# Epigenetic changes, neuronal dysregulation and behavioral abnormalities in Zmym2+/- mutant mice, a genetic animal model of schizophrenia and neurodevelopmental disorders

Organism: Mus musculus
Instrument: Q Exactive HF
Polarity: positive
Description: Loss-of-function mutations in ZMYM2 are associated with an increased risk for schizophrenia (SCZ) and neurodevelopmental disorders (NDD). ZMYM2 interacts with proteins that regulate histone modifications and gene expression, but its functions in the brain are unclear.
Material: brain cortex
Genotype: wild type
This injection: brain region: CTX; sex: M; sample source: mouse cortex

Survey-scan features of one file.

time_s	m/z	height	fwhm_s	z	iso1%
373	273.018	2.5e5	9	-	-
373	224.113	6.1e5	5	-	-
373	432.280	4.3e5	5	-	-
374	144.982	3.5e6	1	-	-
374	466.329	1.7e6	4	-	-
374	254.035	3.5e5	5	-	-
375	146.980	2.5e6	2	-	-
375	128.026	1.7e6	1	-	-
375	773.077	3.2e5	10	1	27
375	464.314	1.7e6	4	-	-
375	198.186	1.5e6	2	-	-
375	148.061	9.9e5	2	-	-
376	240.109	7.5e5	5	1	14
376	103.956	4.7e5	2	-	-
376	125.091	1.4e6	6	-	-
376	118.087	3.7e5	58	-	-
376	112.051	2.4e6	2	-	-
376	244.093	1.9e6	3	1	14
376	86.060	3.6e5	7	-	-
376	137.046	3.0e6	3	-	-
376	126.025	1.3e6	2	-	-
377	148.061	2.4e6	2	-	-
377	398.033	8.9e5	8	1	6
377	144.175	7.5e5	1	-	-
377	523.048	5.4e5	9	1	15
377	163.978	4.6e5	8	-	-
377	150.059	3.5e5	4	-	-
377	111.092	9.6e5	7	-	-
377	465.317	4.1e5	4	-	-
377	145.986	3.6e5	10	-	-
377	100.076	2.1e6	5	-	-
377	244.093	2.1e6	4	1	12
377	570.283	1.4e6	4	1	37
377	269.088	8.9e5	5	1	13
377	268.104	3.1e5	7	1	13
377	187.999	2.7e5	16	-	-
377	438.298	3.6e6	3	-	-
377	148.061	3.0e6	3	-	-
377	284.099	6.1e5	6	1	15
377	114.067	5.0e5	14	-	-
377	152.057	3.7e5	4	-	-
377	84.044	3.3e5	14	-	-
377	105.954	2.4e5	7	-	-
378	184.074	4.8e5	8	-	-
378	165.114	2.2e6	8	-	-
378	194.093	9.2e5	6	-	-
378	127.073	6.8e5	2	-	-
378	126.066	5.9e5	3	-	-
378	147.077	8.9e5	7	1	6
378	439.301	8.1e5	3	-	-
378	316.082	2.9e5	6	-	-
379	204.057	1.2e6	1	-	-
379	130.050	9.3e5	5	-	-
379	101.071	1.9e6	3	-	-
379	196.170	8.9e5	2	-	-
379	134.045	3.1e5	5	-	-
379	100.076	2.1e6	7	-	-
379	111.092	1.2e6	1	-	-
379	166.098	5.7e5	19	-	-
379	156.138	4.6e5	41	-	-
379	74.097	3.1e5	7	-	-
379	265.082	3.9e5	3	-	-
379	125.084	2.8e5	3	-	-
380	244.079	1.0e6	5	1	9
380	383.116	6.7e5	5	1	12
380	146.980	2.7e6	2	-	-
380	165.114	2.2e6	3	-	-
380	204.056	1.8e6	2	1	4
380	196.170	8.4e5	1	-	-
380	130.050	7.8e5	4	-	-
380	219.027	7.2e5	5	-	-
380	205.057	3.4e5	4	-	-
380	504.307	7.1e5	3	1	24
381	198.038	1.2e6	6	1	8
381	221.092	7.4e5	3	1	11
381	87.055	6.1e5	6	-	-
381	245.074	4.0e5	4	-	-
381	125.084	2.8e5	1	-	-
381	480.309	2.3e6	4	1	25
382	365.105	3.6e5	6	1	14
382	291.070	7.4e5	6	1	13
382	159.028	8.1e5	7	1	8
382	182.985	4.6e5	8	-	-
382	307.044	3.3e5	9	1	13
382	266.075	3.2e5	5	1	11
382	132.077	2.5e5	16	-	-
382	255.059	2.4e5	4	-	-
382	204.056	1.0e6	2	-	-
382	159.113	5.6e5	27	-	-
382	134.033	2.4e5	3	-	-
383	87.055	6.9e5	4	-	-
384	125.084	2.8e5	2	1	11
384	207.124	2.7e5	20	-	-
384	101.071	3.4e6	1	-	-
384	154.072	4.9e5	1	-	-
385	160.076	1.1e6	1	-	-
385	454.293	2.9e6	3	1	22
385	165.114	2.1e6	3	-	-
385	100.076	2.1e6	1	-	-
385	181.097	2.8e5	12	-	-
386	116.107	2.6e6	2	-	-
386	182.985	4.6e5	1	-	-
386	154.072	1.5e6	4	1	5
386	177.102	1.3e6	2	1	11
386	128.018	5.2e5	6	-	-
387	160.076	2.8e6	3	1	11
387	87.055	7.1e5	3	-	-
387	116.107	2.8e6	2	-	-
388	125.091	2.1e6	11	-	-
388	130.050	7.8e5	3	-	-
388	114.067	4.6e5	2	-	-
388	141.959	3.3e5	18	-	-
388	111.092	1.5e6	14	-	-
388	196.170	9.7e5	10	-	-
388	148.004	5.5e5	3	-	-
388	125.108	3.6e5	20	-	-
388	125.084	3.3e5	5	-	-
388	476.307	3.0e5	5	1	26
388	247.167	2.6e5	24	-	-
389	87.055	6.7e5	2	1	6
389	125.071	5.5e5	2	-	-
389	182.985	4.6e5	3	-	-
389	74.097	3.5e5	16	-	-
389	116.107	3.1e6	2	-	-
390	125.084	3.4e5	1	1	9
390	181.097	3.1e5	5	-	-
390	116.107	3.0e6	3	-	-
390	114.067	4.1e5	2	-	-
390	100.076	2.1e6	2	-	-
390	165.114	2.0e6	5	-	-
390	194.093	1.2e6	15	-	-
390	130.050	8.6e5	3	-	-
390	125.071	5.6e5	3	-	-
390	199.108	4.1e5	19	1	12
390	145.097	3.7e5	11	-	-
390	216.086	3.2e5	10	-	-
390	385.379	3.2e5	4	1	27
390	198.185	1.7e6	12	-	-
390	151.076	7.9e5	1	-	-
391	97.076	4.6e5	21	-	-
391	104.071	3.2e5	17	-	-
391	362.254	2.6e5	3	1	20
391	182.985	4.8e5	1	1	6
391	125.084	3.4e5	2	-	-
391	87.055	5.3e5	2	-	-
391	87.044	2.4e5	13	-	-
392	100.076	1.9e6	2	-	-
392	168.102	1.2e6	3	1	10
392	151.075	1.5e6	3	1	10
392	182.985	4.4e5	3	-	-
392	87.055	5.0e5	2	-	-
393	102.074	2.5e5	4	-	-
393	118.065	2.5e5	4	1	9
394	230.140	2.6e5	21	-	-
394	126.022	3.4e6	1	-	-
394	794.606	4.0e5	4	1	48
394	87.055	3.0e5	1	-	-
395	126.022	2.7e6	2	-	-
395	790.574	7.2e5	3	1	53
395	116.107	1.5e6	1	-	-
396	116.107	1.4e6	3	-	-
396	101.071	2.4e6	2	-	-
396	114.066	1.3e6	1	-	-
396	184.074	6.2e5	3	-	-
396	188.071	2.7e5	1	-	-
397	766.574	6.4e5	4	1	47
397	194.093	2.7e5	4	-	-
398	86.951	3.3e5	1	-	-
398	188.071	1.6e6	2	-	-
398	227.125	3.7e5	1	-	-
399	89.617	4.2e5	4	-	-
399	116.107	5.9e5	1	-	-
399	792.589	5.0e5	4	1	56
399	448.342	2.7e5	4	-	-
400	188.071	2.0e6	2	1	12
400	796.585	8.7e5	4	1	53
400	184.074	7.8e5	4	-	-
400	86.951	2.4e6	3	-	-
400	86.952	1.5e6	1	-	-
400	101.071	1.4e6	3	-	-
400	227.125	1.3e6	3	1	8
400	87.063	1.1e6	3	-	-
401	198.185	8.7e5	3	-	-
401	87.398	6.7e5	2	-	-
401	195.891	3.3e5	4	-	-
401	86.951	2.5e6	3	-	-
401	87.622	1.3e6	2	-	-
401	100.076	1.2e6	2	-	-
401	87.062	1.2e6	3	-	-
401	195.640	6.8e5	4	2	14
401	195.643	5.0e5	4	2	19
401	87.174	2.9e5	4	-	-
401	195.894	2.4e5	4	-	-
401	780.554	1.7e6	4	1	45
401	768.590	1.1e6	4	1	48
401	116.107	7.0e5	2	-	-
401	783.605	2.6e5	4	-	-
401	101.071	1.6e6	4	-	-
401	165.114	3.6e5	6	-	-
401	745.594	3.0e5	4	1	20
401	778.538	2.4e5	4	-	-
402	101.071	1.5e6	1	-	-
402	428.373	5.2e5	4	1	32
402	768.554	2.4e5	4	1	68
402	136.048	2.4e5	4	-	-
402	116.107	7.4e5	3	-	-
402	87.510	4.3e5	4	-	-
402	87.174	3.8e5	4	-	-
402	87.511	2.7e5	4	-	-
402	205.097	1.5e6	2	-	-
402	87.623	8.8e5	4	-	-
402	744.591	7.3e5	4	-	-
402	87.399	5.6e5	3	-	-
402	87.735	4.8e5	3	-	-
402	197.155	3.1e5	4	2	15
402	196.648	2.4e5	4	1	24
403	87.622	1.7e6	3	-	-
403	84.508	1.7e6	2	-	-
403	87.398	9.4e5	3	-	-
403	87.734	8.2e5	3	-	-
403	426.358	5.6e5	3	1	35
403	197.152	4.8e5	4	2	12
403	772.621	2.4e5	7	1	55
403	100.076	9.3e5	2	-	-
404	774.600	2.8e6	4	1	44
404	84.509	2.8e6	1	-	-
404	84.619	1.9e6	1	-	-
404	760.616	5.9e5	1	-	-
404	772.584	5.2e5	4	1	50
404	146.092	4.2e5	3	-	-
404	100.076	9.6e5	3	-	-
405	190.144	1.7e6	2	-	-
405	734.560	2.8e5	1	-	-
406	84.619	3.2e6	4	-	-
406	84.620	2.1e6	5	-	-
406	190.145	2.1e6	5	2	11
406	190.147	1.4e6	4	2	16
406	190.395	9.4e5	5	-	-
406	84.731	7.7e5	5	-	-
406	190.398	6.6e5	6	-	-
406	84.285	2.6e5	6	-	-
406	761.620	6.4e5	4	-	-
406	84.732	9.2e5	1	-	-
407	747.573	1.0e6	5	-	-
407	84.284	3.7e5	6	-	-
407	84.843	3.3e5	4	-	-
407	81.617	1.9e6	1	-	-
407	84.732	9.7e5	5	-	-
407	765.610	4.2e5	4	-	-
408	746.570	2.3e6	6	-	-
408	84.732	3.0e5	5	-	-
408	84.619	2.2e6	3	-	-
408	748.584	1.5e6	6	1	51
408	731.542	2.4e5	7	-	-
409	400.342	8.7e5	5	1	27
409	81.393	7.6e5	7	-	-
409	81.394	6.1e5	6	-	-
409	81.841	4.9e5	6	-	-
409	81.729	2.7e6	4	-	-
409	735.533	6.7e5	5	-	-
410	81.729	1.9e6	5	-	-
410	166.086	1.5e6	1	-	-
410	183.643	1.3e6	3	2	12
410	718.574	9.7e5	8	1	45
410	183.891	7.5e5	6	-	-
410	183.894	5.6e5	6	-	-
410	730.539	4.7e5	6	-	-
410	735.611	6.8e5	6	-	-
410	718.538	2.9e5	5	1	44
410	184.074	1.4e6	12	1	10
410	101.071	1.2e6	4	-	-
410	100.076	9.7e5	3	-	-
411	720.590	3.1e6	4	1	42
411	183.640	1.7e6	5	-	-
411	81.840	6.9e5	5	-	-
411	738.581	6.8e5	5	-	-
411	734.599	1.2e6	4	1	42
411	173.130	1.3e6	1	-	-
412	128.131	3.4e6	1	-	-
412	167.090	2.2e6	2	1	6
412	78.503	7.7e5	4	-	-
412	704.522	6.1e5	4	1	49
412	722.560	5.7e5	5	1	19
412	78.503	5.3e5	4	-	-
412	78.614	3.2e5	4	-	-
412	100.076	1.3e6	2	-	-
412	746.062	3.2e5	4	-	-
412	692.558	6.7e5	3	1	42
412	754.534	4.3e5	6	-	-
412	103.054	3.0e5	3	-	-
413	90.091	5.1e5	5	-	-
413	173.130	3.1e6	2	1	9
413	116.107	1.3e6	3	-	-
413	127.125	8.6e5	4	-	-
413	745.560	3.6e5	4	-	-
414	762.596	2.5e6	2	-	-
414	678.506	6.6e5	3	1	45
414	288.290	5.2e5	4	-	-
414	757.052	4.0e5	3	-	-
414	742.536	3.7e5	2	1	37
414	755.539	3.0e5	5	-	-
414	782.568	2.7e6	12	1	46
414	728.520	7.9e5	4	1	42
414	331.259	5.6e5	4	1	15
414	769.558	3.4e5	4	2	108
414	158.027	3.1e5	37	-	-
414	144.982	4.3e5	3	-	-
414	118.065	2.4e5	32	-	-
415	165.114	3.8e5	5	-	-
415	83.060	3.2e5	4	-	-
415	116.107	1.7e6	2	-	-
415	97.076	3.1e5	5	-	-
415	88.076	2.5e5	7	-	-
415	146.165	7.2e5	2	-	-
415	182.081	2.9e6	1	1	21
415	74.097	5.4e5	3	-	-
415	83.060	3.3e5	1	-	-
415	72.081	2.7e5	9	-	-
415	123.056	2.4e5	5	-	-
416	144.982	4.9e5	1	-	-
416	165.114	4.3e5	5	-	-
416	100.076	1.8e6	5	-	-
416	114.066	1.2e6	2	-	-
416	90.091	4.5e5	2	-	-
416	87.055	3.2e5	4	-	-
416	320.206	3.2e5	4	-	-
416	111.092	2.8e5	8	-	-
416	146.165	1.1e6	1	-	-
416	372.311	8.8e5	4	1	24
417	125.071	2.6e5	6	-	-
418	165.055	1.4e6	3	1	9
418	146.165	1.2e6	1	-	-
418	123.056	2.6e5	4	-	-
418	136.076	8.9e5	3	1	8
418	226.045	5.3e5	4	1	9
418	83.060	3.6e5	4	-	-
418	116.107	2.0e6	4	1	7
418	198.185	1.4e6	10	-	-
418	125.091	1.3e6	8	-	-
418	406.132	4.8e5	3	1	14
418	114.067	1.1e6	6	-	-
418	288.290	8.6e5	7	-	-
418	196.170	7.9e5	9	-	-
418	186.124	3.9e5	6	-	-
418	118.087	3.1e5	10	-	-
419	90.091	4.1e5	2	-	-
419	74.096	1.4e6	3	-	-
419	87.055	3.9e5	2	-	-
419	166.086	6.1e5	5	-	-
420	116.107	1.6e6	4	-	-
420	87.055	4.0e5	1	1	5
420	165.114	3.3e5	3	-	-
420	97.076	2.4e5	6	-	-
420	148.061	4.9e5	1	-	-
420	144.982	5.3e5	6	-	-
420	316.321	2.9e5	23	-	-
420	125.071	2.6e5	3	-	-
421	90.091	3.2e5	2	-	-
421	87.055	4.4e5	4	1	4
421	126.022	2.9e5	1	-	-
421	343.295	4.5e5	4	1	19
421	83.060	3.7e5	4	-	-
421	74.097	2.1e6	2	-	-
421	146.165	1.4e6	4	-	-
421	158.154	7.4e5	1	-	-
421	365.277	6.1e5	4	1	23
421	186.124	3.8e5	3	-	-
422	158.154	9.5e5	1	1	10
422	138.128	3.6e5	4	1	13
422	74.097	2.2e6	2	-	-
422	230.140	3.3e5	18	-	-
422	126.022	3.1e5	4	-	-
423	305.098	3.0e6	6	1	12
423	146.165	1.4e6	1	-	-
423	198.186	1.3e6	2	-	-
423	148.061	1.1e6	3	1	6
423	186.124	4.2e5	1	-	-
423	349.062	3.0e5	7	1	14
423	295.166	2.7e5	31	-	-
423	327.080	8.0e5	6	1	11
424	100.076	1.6e6	2	-	-
424	158.154	8.8e5	2	-	-
424	102.074	2.8e5	1	-	-
424	166.086	2.8e5	1	-	-
424	74.097	3.3e6	2	1	5
424	146.165	1.3e6	4	1	10
424	144.982	4.6e5	4	-	-
424	186.124	4.2e5	4	-	-
425	198.185	1.3e6	2	-	-
425	114.066	1.0e6	1	-	-
425	74.097	3.5e6	2	-	-
425	132.102	2.1e6	2	1	12
425	148.061	8.8e5	4	-	-
425	189.087	1.4e6	2	1	7
425	114.066	1.0e6	2	-	-
425	196.170	7.7e5	2	-	-
426	102.128	2.7e5	5	-	-
426	172.061	2.4e5	5	1	7
426	87.055	4.6e5	3	-	-
426	130.050	3.1e5	6	1	9
